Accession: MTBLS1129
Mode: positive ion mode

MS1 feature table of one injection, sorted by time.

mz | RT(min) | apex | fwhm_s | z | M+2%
341.133 | 3.33 | 2.2e3 | 3 | - | -
939.851 | 3.33 | 1.0e4 | 4 | - | -
830.594 | 3.33 | 1.0e4 | 5 | - | -
987.727 | 3.33 | 7.4e3 | 2 | - | -
987.474 | 3.33 | 7.4e3 | 2 | 1 | -
769.699 | 3.33 | 4.6e3 | 5 | - | -
830.928 | 3.33 | 3.2e3 | 6 | - | -
987.224 | 3.33 | 3.1e3 | 2 | - | -
846.570 | 3.33 | 3.1e3 | 4 | - | -
940.405 | 3.33 | 3.0e3 | 6 | - | -
870.014 | 3.33 | 3.0e3 | 4 | - | -
849.864 | 3.33 | 2.8e3 | 2 | - | -
869.615 | 3.33 | 2.8e3 | 2 | - | -
857.469 | 3.33 | 2.5e3 | 4 | - | -
218.974 | 3.33 | 2.5e3 | 3 | - | -
907.030 | 3.33 | 2.3e3 | 2 | - | -
756.027 | 3.33 | 2.2e3 | 2 | - | -
944.175 | 3.33 | 2.2e3 | 3 | - | -
756.187 | 3.33 | 2.1e3 | 2 | - | -
769.517 | 3.34 | 1.1e4 | 4 | - | -
846.269 | 3.34 | 1.0e4 | 4 | - | -
766.856 | 3.34 | 9.8e3 | 4 | - | -
712.083 | 3.34 | 8.7e3 | 3 | - | -
830.758 | 3.34 | 7.1e3 | 4 | - | -
905.917 | 3.34 | 7.0e3 | 4 | - | -
712.224 | 3.34 | 6.8e3 | 4 | - | -
651.289 | 3.34 | 5.3e3 | 4 | - | -
767.010 | 3.34 | 4.9e3 | 4 | - | -
996.410 | 3.34 | 4.7e3 | 3 | - | -
939.625 | 3.34 | 4.6e3 | 2 | 3 | -
712.370 | 3.34 | 4.3e3 | 4 | - | -
996.611 | 3.34 | 4.2e3 | 3 | - | -
767.165 | 3.34 | 2.6e3 | 4 | - | -
849.659 | 3.34 | 2.6e3 | 2 | - | -
271.913 | 3.34 | 2.6e3 | 3 | - | -
845.964 | 3.34 | 1.6e4 | 5 | - | -
769.427 | 3.34 | 1.6e4 | 4 | - | -
766.703 | 3.34 | 1.0e4 | 4 | - | -
651.132 | 3.34 | 9.7e3 | 4 | - | -
906.008 | 3.34 | 6.2e3 | 3 | - | -
906.187 | 3.34 | 5.2e3 | 3 | - | -
765.102 | 3.34 | 2.3e3 | 2 | 2 | -
906.373 | 3.34 | 2.2e3 | 3 | - | -
939.737 | 3.35 | 7.7e3 | 5 | - | -
664.610 | 3.35 | 4.5e3 | 5 | - | -
664.882 | 3.35 | 2.5e3 | 4 | - | -
772.693 | 3.35 | 2.5e3 | 3 | - | -
849.759 | 3.35 | 2.5e3 | 3 | - | -
944.287 | 3.35 | 2.3e3 | 3 | - | -
705.310 | 3.36 | 1.8e4 | 3 | - | -
240.150 | 3.36 | 1.6e4 | 3 | - | -
832.802 | 3.36 | 4.5e3 | 2 | - | -
769.790 | 3.36 | 2.2e3 | 3 | - | -
651.059 | 3.36 | 9.2e3 | 3 | - | -
536.282 | 3.36 | 6.8e3 | 2 | 2 | -
832.595 | 3.36 | 3.2e3 | 3 | 1 | -
725.345 | 3.36 | 2.9e3 | 4 | - | -
832.997 | 3.36 | 2.9e3 | 3 | - | -
694.341 | 3.36 | 2.8e3 | 2 | - | -
792.057 | 3.36 | 2.6e3 | 2 | 3 | -
694.170 | 3.36 | 2.5e3 | 2 | - | -
870.216 | 3.36 | 2.3e3 | 5 | - | -
940.072 | 3.37 | 9.0e3 | 4 | - | -
940.184 | 3.37 | 6.7e3 | 6 | - | -
760.581 | 3.37 | 2.9e3 | 12 | - | -
942.392 | 3.37 | 1.1e4 | 2 | 2 | -
641.248 | 3.37 | 6.2e3 | 2 | 3 | -
594.546 | 3.37 | 4.2e3 | 3 | 2 | -
594.296 | 3.37 | 3.5e3 | 3 | 2 | -
257.138 | 3.38 | 3.7e3 | 2 | - | -
998.810 | 3.38 | 3.4e3 | 3 | - | -
628.597 | 3.38 | 2.6e3 | 3 | 3 | -
998.940 | 3.38 | 2.5e3 | 6 | - | -
271.916 | 3.38 | 2.4e3 | 2 | - | -
998.689 | 3.39 | 4.1e3 | 3 | - | -
341.132 | 3.39 | 3.0e3 | 3 | - | -
566.563 | 3.39 | 2.5e3 | 2 | - | -
556.784 | 3.39 | 2.1e3 | 2 | - | -
566.317 | 3.39 | 2.1e3 | 2 | 2 | -
998.623 | 3.40 | 3.3e3 | 4 | - | -
991.377 | 3.41 | 1.7e4 | 4 | - | -
991.627 | 3.41 | 6.7e3 | 4 | - | -
991.760 | 3.41 | 3.1e3 | 5 | - | -
241.995 | 3.41 | 2.2e3 | 4 | - | -
991.502 | 3.42 | 1.2e4 | 5 | - | -
881.167 | 3.42 | 9.3e3 | 3 | - | -
881.396 | 3.42 | 6.6e3 | 2 | - | -
932.946 | 3.43 | 1.4e4 | 4 | - | -
703.572 | 3.43 | 2.5e3 | 6 | - | -
203.063 | 3.43 | 1.0e4 | 3 | - | -
805.391 | 3.44 | 8.5e3 | 3 | - | -
805.188 | 3.44 | 7.1e3 | 2 | 1 | -
842.598 | 3.44 | 5.4e3 | 2 | - | -
805.787 | 3.44 | 4.8e3 | 3 | - | -
842.402 | 3.44 | 4.7e3 | 2 | - | -
842.798 | 3.44 | 4.6e3 | 3 | - | -
804.981 | 3.44 | 3.5e3 | 2 | 1 | -
220.023 | 3.44 | 2.6e3 | 25 | - | -
805.587 | 3.44 | 6.9e3 | 2 | - | -
842.999 | 3.44 | 3.7e3 | 2 | - | -
